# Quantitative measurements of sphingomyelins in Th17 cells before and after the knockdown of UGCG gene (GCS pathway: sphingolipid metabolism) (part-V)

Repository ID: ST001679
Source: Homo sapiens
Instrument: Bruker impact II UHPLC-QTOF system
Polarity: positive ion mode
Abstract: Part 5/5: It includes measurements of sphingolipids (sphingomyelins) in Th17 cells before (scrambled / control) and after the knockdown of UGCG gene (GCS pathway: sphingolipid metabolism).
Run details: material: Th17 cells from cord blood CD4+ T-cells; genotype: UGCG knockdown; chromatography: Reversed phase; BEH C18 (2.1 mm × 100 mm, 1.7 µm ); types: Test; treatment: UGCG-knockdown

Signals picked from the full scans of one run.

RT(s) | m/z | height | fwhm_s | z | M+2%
3 | 429.315 | 5.7e3 | 4 | - | -
3 | 1220.803 | 5.7e3 | 2 | - | -
3 | 1007.504 | 5.6e3 | 2 | - | -
3 | 1030.166 | 5.3e3 | 2 | - | -
3 | 1044.835 | 5.3e3 | 2 | - | -
3 | 462.876 | 5.3e3 | 4 | - | -
3 | 665.837 | 5.2e3 | 4 | - | -
4 | 226.949 | 1.5e6 | 4 | 1 | 1
4 | 430.911 | 1.1e6 | 4 | 1 | 3
4 | 362.923 | 8.1e5 | 4 | 1 | 2
4 | 702.859 | 7.7e5 | 3 | 1 | 4
4 | 566.885 | 7.5e5 | 3 | 1 | 3
4 | 498.898 | 6.7e5 | 4 | 1 | 3
4 | 634.871 | 6.4e5 | 3 | 1 | 4
4 | 770.845 | 5.8e5 | 3 | 1 | 4
4 | 838.832 | 4.7e5 | 3 | 1 | 5
4 | 906.818 | 2.4e5 | 3 | 1 | 5
4 | 743.861 | 2.0e5 | 3 | 1 | -
4 | 777.854 | 1.9e5 | 3 | 1 | -
4 | 811.847 | 1.9e5 | 3 | - | -
4 | 709.867 | 1.8e5 | 3 | 1 | -
4 | 845.841 | 1.7e5 | 3 | 1 | -
4 | 879.834 | 1.5e5 | 3 | - | -
4 | 675.873 | 1.3e5 | 3 | 1 | -
4 | 974.804 | 1.3e5 | 3 | 1 | 6
4 | 913.827 | 1.2e5 | 3 | 1 | -
4 | 294.936 | 1.2e5 | 4 | 1 | -
4 | 736.853 | 1.0e5 | 3 | 1 | -
4 | 804.840 | 8.6e4 | 3 | - | -
4 | 668.866 | 7.1e4 | 3 | 1 | -
4 | 1042.788 | 6.9e4 | 3 | - | -
4 | 641.880 | 6.8e4 | 3 | 1 | -
4 | 872.826 | 6.6e4 | 3 | - | -
4 | 812.349 | 5.3e4 | 3 | - | -
4 | 778.356 | 5.3e4 | 3 | - | -
4 | 744.362 | 5.0e4 | 3 | 2 | -
4 | 846.342 | 5.0e4 | 3 | 2 | -
4 | 880.336 | 4.5e4 | 3 | - | -
4 | 710.369 | 4.4e4 | 3 | 2 | -
4 | 940.812 | 4.3e4 | 3 | - | -
4 | 914.329 | 3.9e4 | 3 | - | -
4 | 1110.772 | 3.3e4 | 3 | - | -
4 | 676.375 | 3.2e4 | 3 | 2 | -
4 | 948.322 | 3.2e4 | 2 | - | -
4 | 982.314 | 2.8e4 | 2 | - | -
4 | 1008.797 | 2.7e4 | 2 | - | -
4 | 737.355 | 2.6e4 | 3 | - | -
4 | 771.348 | 2.6e4 | 3 | - | -
4 | 805.341 | 2.4e4 | 3 | - | -
4 | 1016.306 | 2.3e4 | 2 | - | -
4 | 839.335 | 2.2e4 | 2 | - | -
4 | 614.894 | 2.1e4 | 3 | - | -
4 | 703.361 | 2.1e4 | 3 | - | -
4 | 873.328 | 2.0e4 | 2 | - | -
4 | 1076.782 | 1.7e4 | 2 | - | -
4 | 907.321 | 1.7e4 | 2 | - | -
4 | 669.367 | 1.6e4 | 3 | 2 | -
4 | 642.382 | 1.5e4 | 3 | 2 | -
4 | 1178.761 | 1.5e4 | 2 | - | -
4 | 941.314 | 1.3e4 | 2 | - | -
4 | 975.306 | 1.2e4 | 2 | 2 | -
4 | 1009.299 | 1.0e4 | 2 | - | -
4 | 600.879 | 8.9e3 | 3 | - | -
4 | 884.854 | 8.4e3 | 2 | - | -
4 | 635.374 | 7.5e3 | 3 | - | -
4 | 912.188 | 7.0e3 | 3 | - | -
4 | 915.374 | 6.2e3 | 3 | - | -
4 | 957.846 | 5.9e3 | 2 | - | -
4 | 962.183 | 5.7e3 | 3 | - | -
4 | 526.929 | 2.9e5 | 4 | 1 | 3
4 | 744.905 | 1.6e5 | 4 | 1 | 4
4 | 696.897 | 5.6e4 | 4 | 1 | -
4 | 839.878 | 4.6e4 | 4 | 1 | -
4 | 805.885 | 4.6e4 | 4 | 1 | -
4 | 771.891 | 4.2e4 | 4 | 1 | -
4 | 737.898 | 3.5e4 | 4 | 1 | -
4 | 894.893 | 3.4e4 | 4 | 1 | -
4 | 846.886 | 2.0e4 | 4 | - | -
4 | 914.872 | 1.8e4 | 4 | - | -
4 | 697.399 | 1.6e4 | 4 | - | -
4 | 962.878 | 1.6e4 | 4 | - | -
4 | 806.387 | 1.5e4 | 4 | 2 | -
4 | 982.857 | 1.5e4 | 3 | - | -
4 | 840.380 | 1.4e4 | 4 | - | -
4 | 772.393 | 1.3e4 | 4 | - | -
4 | 628.909 | 1.1e4 | 4 | - | -
4 | 663.405 | 8.0e3 | 4 | - | -
4 | 908.909 | 7.7e3 | 4 | - | -
4 | 819.901 | 6.8e3 | 4 | - | -
4 | 847.388 | 6.6e3 | 4 | - | -
4 | 779.401 | 6.5e3 | 4 | - | -
4 | 881.381 | 6.4e3 | 4 | - | -
4 | 813.394 | 6.2e3 | 4 | - | -
4 | 955.871 | 5.7e3 | 4 | - | -
4 | 983.359 | 5.3e3 | 3 | - | -
4 | 1023.857 | 5.2e3 | 3 | - | -
5 | 458.942 | 3.9e5 | 4 | 1 | 3
5 | 390.955 | 2.0e5 | 4 | 1 | 2
5 | 676.918 | 1.2e5 | 4 | 1 | 5
5 | 608.931 | 1.2e5 | 4 | 1 | 5
5 | 540.944 | 1.0e5 | 4 | 1 | 4
5 | 758.921 | 4.1e4 | 4 | 1 | -
5 | 826.907 | 3.3e4 | 4 | 1 | -
5 | 690.934 | 3.0e4 | 4 | 1 | -
5 | 703.904 | 2.7e4 | 4 | 1 | -
5 | 322.967 | 2.6e4 | 5 | - | -
5 | 778.900 | 1.8e4 | 4 | - | -
5 | 669.911 | 1.7e4 | 4 | - | -
5 | 710.913 | 1.2e4 | 4 | - | -
5 | 738.400 | 1.0e4 | 4 | 2 | -
5 | 772.936 | 9.6e3 | 4 | - | -
5 | 887.886 | 8.1e3 | 4 | - | -
5 | 704.407 | 8.0e3 | 4 | 2 | -
5 | 840.923 | 7.2e3 | 4 | - | -
5 | 635.917 | 5.9e3 | 4 | - | -
5 | 751.914 | 5.6e3 | 4 | - | -
5 | 254.980 | 1.7e5 | 5 | 1 | -
5 | 472.957 | 1.3e5 | 5 | 1 | 3
5 | 404.970 | 6.1e4 | 3 | 1 | -
5 | 486.973 | 3.6e4 | 3 | 1 | -
5 | 622.947 | 3.1e4 | 3 | 1 | -
5 | 554.960 | 3.0e4 | 3 | - | -
5 | 418.986 | 1.2e4 | 4 | - | -
5 | 704.950 | 7.6e3 | 4 | - | -
5 | 636.962 | 7.1e3 | 4 | - | -
5 | 336.983 | 6.8e3 | 5 | - | -
5 | 568.975 | 5.8e3 | 2 | - | -
6 | 268.996 | 2.2e4 | 4 | - | -
6 | 512.411 | 5.4e3 | 6 | - | -
40 | 239.103 | 2.3e4 | 7 | 1 | 7
40 | 277.059 | 9.3e3 | 6 | 1 | 19
40 | 245.126 | 9.5e3 | 129 | - | -
41 | 258.107 | 1.1e4 | 7 | 1 | -
41 | 261.085 | 1.0e4 | 6 | 1 | -
41 | 243.110 | 6.6e3 | 12 | 1 | -
41 | 231.168 | 5.2e3 | 6 | 1 | -
41 | 286.210 | 1.2e4 | 6 | 1 | -
41 | 299.041 | 1.1e4 | 4 | 1 | 15
41 | 296.063 | 9.7e3 | 3 | 1 | 10
41 | 280.090 | 8.8e3 | 4 | 1 | -
41 | 569.429 | 6.8e3 | 3 | 1 | 13
41 | 261.178 | 6.0e3 | 6 | 1 | -
41 | 315.015 | 6.0e3 | 3 | - | -
42 | 275.194 | 7.0e3 | 6 | - | -
42 | 265.109 | 5.3e3 | 6 | 1 | 18
43 | 225.100 | 9.4e3 | 134 | 1 | -
50 | 276.193 | 7.5e3 | 12 | - | -
51 | 332.159 | 7.4e3 | 7 | 1 | 12
52 | 461.019 | 5.7e3 | 5 | 1 | 23
54 | 284.896 | 6.7e3 | 8 | - | -
129 | 423.022 | 1.7e4 | 5 | 1 | 52
135 | 248.141 | 6.7e3 | 4 | 1 | 48
135 | 289.167 | 5.3e3 | 6 | 1 | 52
136 | 433.354 | 3.1e4 | 4 | 1 | 46
137 | 313.318 | 1.2e4 | 20 | - | -
151 | 326.206 | 2.6e4 | 18 | 1 | -
151 | 597.476 | 8.5e3 | 13 | 1 | 8
151 | 310.232 | 2.9e4 | 17 | 1 | -
151 | 313.318 | 7.1e3 | 9 | 1 | -
152 | 288.250 | 3.3e4 | 19 | 1 | -
154 | 587.362 | 6.0e3 | 5 | 2 | -
155 | 543.336 | 6.0e3 | 5 | 2 | -
155 | 565.349 | 5.7e3 | 6 | 2 | -
156 | 521.324 | 6.5e3 | 5 | 2 | -
157 | 499.310 | 5.2e3 | 5 | 2 | -
158 | 256.297 | 7.7e4 | 9 | 1 | 2
160 | 301.138 | 2.8e4 | 13 | 1 | 3
160 | 279.156 | 2.0e4 | 14 | - | -
160 | 317.112 | 2.0e4 | 13 | 1 | 9
160 | 760.457 | 5.2e3 | 6 | 1 | 14
161 | 382.104 | 1.7e4 | 14 | 1 | 47
162 | 387.211 | 8.8e3 | 10 | 1 | -
162 | 576.406 | 5.5e3 | 12 | 1 | -
162 | 307.047 | 5.4e3 | 343 | - | -
162 | 620.432 | 5.2e3 | 10 | 1 | -
163 | 310.232 | 1.3e4 | 7 | 1 | -
163 | 242.281 | 1.7e4 | 8 | - | -
163 | 288.250 | 1.7e4 | 7 | 1 | -
163 | 326.206 | 1.3e4 | 7 | 1 | 11
163 | 371.237 | 1.1e4 | 10 | - | -
164 | 532.380 | 6.2e3 | 9 | 1 | 8
164 | 488.354 | 5.3e3 | 9 | 1 | -
167 | 256.297 | 3.2e4 | 6 | 1 | 2
169 | 258.276 | 6.1e3 | 6 | 1 | -
172 | 854.577 | 7.0e3 | 5 | 1 | 16
173 | 810.551 | 1.1e4 | 6 | 1 | 13
173 | 332.328 | 2.3e4 | 6 | 1 | 4
173 | 766.525 | 1.5e4 | 6 | 1 | 14
174 | 722.499 | 1.9e4 | 6 | 1 | 12
175 | 678.473 | 2.2e4 | 6 | 1 | 10
176 | 634.447 | 2.2e4 | 6 | 1 | 9
177 | 590.421 | 2.1e4 | 6 | 1 | 8
178 | 546.396 | 1.8e4 | 6 | 1 | 7
178 | 287.219 | 6.6e3 | 6 | 1 | -
179 | 504.320 | 3.9e4 | 4 | 1 | 6
179 | 487.293 | 9.0e3 | 4 | 1 | 8
179 | 563.204 | 8.6e3 | 4 | 1 | 19
179 | 590.241 | 5.7e3 | 4 | 1 | 51
179 | 502.370 | 1.3e4 | 6 | 1 | 8
181 | 326.375 | 2.7e5 | 5 | 1 | 3
